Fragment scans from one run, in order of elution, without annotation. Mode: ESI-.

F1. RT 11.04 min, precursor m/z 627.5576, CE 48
m/z	rel_int
165.0856	100
180.9878	53
225.9657	46
225.9997	41
252.9869	72
268.9880	63
282.2820	65
283.2592	41
290.9846	64
300.9580	54
316.9865	63
323.0033	49
332.9985	45
355.9971	47
374.0301	47
442.9909	53
464.9686	41
577.4449	42

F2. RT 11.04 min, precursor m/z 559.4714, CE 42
m/z	rel_int
139.0694	23
195.1389	25
197.1877	22
281.2443	27
283.2603	38
396.9775	22
441.4064	22
451.9587	30
497.4718	81
498.4443	35
498.4773	35
499.4827	100
500.4960	32
517.4843	27
541.4590	52
542.4623	39
543.4691	92
544.4834	34

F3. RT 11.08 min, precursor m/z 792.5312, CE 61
m/z	rel_int
168.0420	12
224.0681	6
255.2310	46
256.2336	7
279.2317	100
280.2354	21
281.2451	21
282.2506	5

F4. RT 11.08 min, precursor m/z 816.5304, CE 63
m/z	rel_int
168.0421	17
224.0663	10
255.2320	100
256.2316	9
259.2400	8
279.2305	51
280.2359	5
281.2482	16
303.2305	39
304.2353	9
305.2467	31
306.2494	5

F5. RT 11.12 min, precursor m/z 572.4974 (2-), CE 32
m/z	rel_int
111.0821	42
183.0971	28
287.0005	29
310.9711	43
356.9760	37
379.9864	28
390.9866	39
408.9883	47
432.0205	28
443.9922	39
453.0008	30
531.4846	30
537.4789	43
539.4859	29
543.2562	28
557.4490	70
574.4465	38
575.4612	100

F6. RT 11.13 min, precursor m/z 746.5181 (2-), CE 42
m/z	rel_int
115.0742	18
118.9926	11
168.0416	100
191.1898	14
259.2397	20
281.2435	13
282.2465	14
289.0753	9
303.2319	35
327.2326	17
329.2422	19
436.2822	17
594.4556	9
595.4660	18
662.5303	12
687.5416	79
688.5480	23
689.5504	17

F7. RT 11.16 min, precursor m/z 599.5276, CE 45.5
m/z	rel_int
155.9897	52
220.1257	42
263.2343	62
266.9873	46
276.9904	43
296.9960	81
304.9762	55
324.9713	67
324.9974	79
326.9879	48
328.9722	48
340.9947	48
349.2421	50
374.9471	49
376.9580	67
438.9956	100
456.9887	47
544.4548	42

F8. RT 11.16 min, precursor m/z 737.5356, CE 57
m/z	rel_int
168.0419	100
687.5441	5

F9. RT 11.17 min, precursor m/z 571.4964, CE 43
m/z	rel_int
130.9936	53
144.9819	44
154.9932	43
166.9728	43
178.9906	41
188.1192	41
222.9784	37
232.9996	62
242.2153	77
330.9764	37
332.9348	38
338.9915	37
342.9596	61
346.9880	100
362.9616	49
374.9806	53
379.0367	57
445.4825	51

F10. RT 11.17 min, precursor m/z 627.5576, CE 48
m/z	rel_int
110.9941	84
130.9902	68
181.0044	50
208.9902	68
254.9839	59
282.2813	100
286.0046	63
287.0175	63
290.9843	72
302.9675	85
328.9919	56
354.9854	90
369.0566	53
378.9963	53
383.9947	54
387.9899	57
507.9968	71
550.9739	49

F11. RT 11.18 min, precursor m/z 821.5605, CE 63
m/z	rel_int
168.0407	24
224.0683	11
255.2307	9
256.2295	6
279.2305	100
280.2361	45
281.2001	5
281.2463	31
282.2461	12
283.2613	53
284.2647	16
305.2485	11
306.2504	7

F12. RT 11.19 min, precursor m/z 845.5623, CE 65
m/z	rel_int
101.0592	5
152.9944	10
168.0417	100
169.0481	5
224.0542	6
224.0682	15
256.2362	8
279.2318	6
281.2483	18
283.2615	88
284.2643	41
303.1975	6
303.2311	39
304.2362	30
305.2018	7
305.2466	36
306.2513	14
307.2488	5

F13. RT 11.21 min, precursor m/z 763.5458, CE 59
m/z	rel_int
152.9946	4
168.0415	100
253.2165	5
255.2311	16
283.2633	5
303.2307	11

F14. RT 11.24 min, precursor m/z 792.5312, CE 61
m/z	rel_int
168.0410	18
255.2320	68
256.2140	5
256.2346	12
279.2313	100
280.2339	14
281.2476	55
282.2498	7

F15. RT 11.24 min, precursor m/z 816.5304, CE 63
m/z	rel_int
168.0413	34
205.1941	6
224.0685	14
255.2313	100
256.2326	14
279.2308	64
280.2309	6
281.2476	13
283.2618	16
303.2314	33
304.2327	9
305.1920	6
305.2467	51
306.2518	10

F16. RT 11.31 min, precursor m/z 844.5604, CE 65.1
m/z	rel_int
168.0414	100
169.0468	5
205.1968	5
224.0680	19
255.2318	13
281.2451	6
283.2635	71
284.2656	15
303.2307	30
304.2362	7
305.2464	34
306.2487	7

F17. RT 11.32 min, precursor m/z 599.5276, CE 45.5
m/z	rel_int
125.0966	57
204.9907	51
219.0855	58
256.9839	45
272.9995	100
280.9804	49
302.9776	52
366.9679	54
376.9727	50
394.9906	86
435.9288	50
446.9780	43
454.9690	54
459.9516	53
476.9755	64
520.5397	44
542.9617	46
556.6374	41

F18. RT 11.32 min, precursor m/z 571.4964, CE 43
m/z	rel_int
125.0976	64
144.8688	87
146.9888	100
157.0593	57
162.9972	58
229.9956	53
239.0100	58
261.9951	51
275.0525	50
278.9818	58
288.9880	71
321.2159	52
328.9883	68
364.9342	60
378.9838	98
395.9761	59
418.9921	69
462.5014	55

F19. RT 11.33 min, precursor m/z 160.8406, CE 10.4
m/z	rel_int
118.0314	69
119.0142	19
120.9895	38
142.9819	29
160.8408	100

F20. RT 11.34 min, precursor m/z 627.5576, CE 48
m/z	rel_int
111.0825	38
165.0924	100
180.9877	79
236.9928	72
282.2823	37
328.9758	43
340.9690	38
345.0117	37
366.9935	37
383.9957	56
391.0075	44
397.2379	52
402.9672	42
414.9732	47
439.8781	46
441.9864	37
463.9708	42
481.9844	42

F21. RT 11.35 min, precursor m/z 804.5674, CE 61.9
m/z	rel_int
113.0030	6
152.9889	6
168.0188	8
168.0415	53
255.2322	86
256.2369	10
269.2072	8
269.2470	15
279.2316	50
280.2359	11
280.2583	8
281.2430	100
282.2495	21
283.2534	10
303.2298	11
305.2365	16
483.9770	6
512.9830	6

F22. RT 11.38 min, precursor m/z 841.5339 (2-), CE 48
m/z	rel_int
168.0410	27
224.0672	6
255.2308	17
259.2403	11
279.2314	5
281.2470	15
283.2620	43
303.2312	100
304.2334	5
305.2457	9
329.2472	16
331.2622	8
508.3430	4
793.6205	4

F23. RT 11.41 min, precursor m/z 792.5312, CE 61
m/z	rel_int
168.0418	28
224.0643	7
255.2313	78
256.2344	13
279.2308	100
280.2342	23
281.2466	80
282.2491	14
283.2616	5

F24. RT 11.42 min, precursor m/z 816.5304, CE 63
m/z	rel_int
168.0415	60
224.0690	11
255.2306	82
256.2337	15
279.2316	100
280.2359	4
281.2455	21
283.2614	35
303.2305	22
304.2342	6
305.2462	50
306.2502	10

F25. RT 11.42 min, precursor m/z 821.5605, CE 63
m/z	rel_int
152.9926	6
168.0410	56
224.0637	6
255.2314	5
279.2312	100
280.2349	47
281.2457	45
282.2485	9
283.2624	73
284.2668	23
307.2635	5

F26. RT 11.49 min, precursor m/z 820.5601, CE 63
m/z	rel_int
168.0416	56
224.0675	7
255.2302	8
279.2307	100
280.2335	28
281.2439	24
282.2523	7
283.2619	51
284.2607	10
305.2461	7

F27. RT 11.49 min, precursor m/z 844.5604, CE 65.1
m/z	rel_int
168.0415	100
224.0671	4
283.2620	38
284.2666	11
303.2318	18
305.2449	27

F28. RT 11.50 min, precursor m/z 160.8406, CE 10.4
m/z	rel_int
107.9511	8
114.9959	6
117.0471	8
118.0226	49
119.0313	15
120.9288	18
160.8406	100

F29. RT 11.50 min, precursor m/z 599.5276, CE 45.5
m/z	rel_int
102.9984	62
125.0840	53
188.9953	69
201.0689	100
247.0127	56
278.9901	54
288.0400	60
315.9691	72
332.9792	63
335.0095	68
340.9844	88
352.9546	60
352.9945	77
353.0152	57
363.9596	86
376.9763	61
415.9807	66
422.9050	53

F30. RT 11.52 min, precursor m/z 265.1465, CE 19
m/z	rel_int
135.9225	13
156.9810	13
160.9521	7
177.0043	7
178.9893	9
179.9921	8
190.9447	9
197.0246	10
209.0004	8
216.9863	35
222.9987	10
224.9955	12
244.9820	18
245.0088	10
246.9992	8
248.9390	9
248.9979	11
265.1461	100

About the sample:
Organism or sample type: Homo sapiens
Mass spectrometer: Agilent 6550 QTOF
Sample: material: follicular fluid; method: RPLC negative mode; fertility status: Control; sample source: Follicular fluid
Title: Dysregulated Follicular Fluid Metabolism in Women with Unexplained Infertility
